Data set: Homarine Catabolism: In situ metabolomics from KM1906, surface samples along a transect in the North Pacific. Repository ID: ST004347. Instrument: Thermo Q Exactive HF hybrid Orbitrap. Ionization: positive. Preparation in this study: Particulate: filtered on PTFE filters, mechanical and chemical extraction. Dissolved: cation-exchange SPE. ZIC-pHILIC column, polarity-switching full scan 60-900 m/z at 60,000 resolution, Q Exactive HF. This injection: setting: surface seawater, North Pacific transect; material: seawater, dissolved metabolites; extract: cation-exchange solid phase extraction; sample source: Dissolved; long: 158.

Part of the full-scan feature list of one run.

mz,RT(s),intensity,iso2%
477.869,1162,1.6e4,-
153.127,1163,1.8e4,-
266.915,1164,1.6e4,-
119.086,1165,1.9e4,-
89.060,1165,1.8e4,-
125.060,1165,1.7e4,-
373.947,1168,1.8e4,-
125.090,1170,1.8e4,-
227.250,1173,1.7e4,-
137.057,1174,2.2e4,-
274.959,1175,1.6e4,-
213.077,1176,2.4e4,-
128.082,1176,1.9e4,-
211.062,1176,1.7e4,-
77.039,1177,4.5e4,-
97.051,1177,1.9e4,-
86.097,1177,1.7e4,-
106.066,1177,1.6e4,-
144.927,1178,1.1e5,-
337.899,1178,1.7e4,-
420.332,1178,1.7e4,-
158.118,1178,1.7e4,-
333.056,1179,1.7e4,-
108.045,1179,1.7e4,-
111.117,1179,1.6e4,-
480.856,1179,1.6e4,-
299.943,1179,1.6e4,-
506.852,1180,1.9e4,-
157.086,1180,1.7e4,-
197.017,1180,1.6e4,-
335.978,1181,1.8e4,-
130.958,1182,1.7e4,-
99.044,1183,1.9e4,-
153.127,1183,1.7e4,-
198.950,1183,1.6e4,-
144.081,1183,1.6e4,-
537.166,1183,1.6e4,-
82.066,1184,1.7e4,-
313.996,1185,2.0e4,-
230.140,1186,1.6e4,-
188.948,1187,1.8e4,-
274.936,1187,1.7e4,-
210.930,1187,1.7e4,-
338.870,1188,2.0e4,-
200.968,1192,2.7e4,-
412.889,1192,1.7e4,-
157.086,1194,1.6e4,-
173.081,1195,1.8e4,-
124.097,1199,1.6e4,-
207.018,1200,2.2e4,-
93.045,1200,1.8e4,-
438.843,1200,1.7e4,-
141.051,1201,5.7e4,-
227.251,1202,1.7e4,-
94.045,1202,1.7e4,-
113.096,1202,1.6e4,-
214.984,1203,2.3e4,-
218.984,1204,1.7e4,-
77.039,1205,4.4e4,-
240.142,1205,2.0e4,-
209.153,1205,1.7e4,-
198.950,1205,1.6e4,-
107.967,1207,1.9e4,-
123.081,1207,1.9e4,-
124.041,1210,2.4e4,-
156.991,1210,2.3e4,-
149.117,1210,2.0e4,-
157.086,1212,2.0e4,-
75.094,1212,1.6e4,-
222.950,1214,1.8e4,-
164.971,1214,1.6e4,-
138.055,1215,7.4e4,-
367.094,1215,3.5e4,-
76.076,1215,3.5e4,-
129.066,1215,3.1e4,-
232.114,1215,1.9e4,-
100.051,1215,1.9e4,-
112.095,1215,1.8e4,-
230.140,1215,1.7e4,-
340.268,1215,1.6e4,-
383.876,1215,1.6e4,-
482.836,1216,2.6e4,-
153.077,1216,2.2e4,-
600.849,1216,1.8e4,-
380.898,1216,1.7e4,-
99.044,1216,1.7e4,-
436.342,1216,1.6e4,-
136.022,1216,1.1e5,-
213.278,1216,2.4e4,-
398.913,1216,2.3e4,-
214.905,1216,2.1e4,-
228.105,1216,2.0e4,-
156.077,1216,2.0e4,-
77.039,1217,5.9e4,-
176.962,1217,2.3e4,-
227.247,1217,2.0e4,-
182.165,1217,1.8e4,-
287.178,1217,1.7e4,-
198.944,1217,1.6e4,-
456.883,1218,2.0e4,-
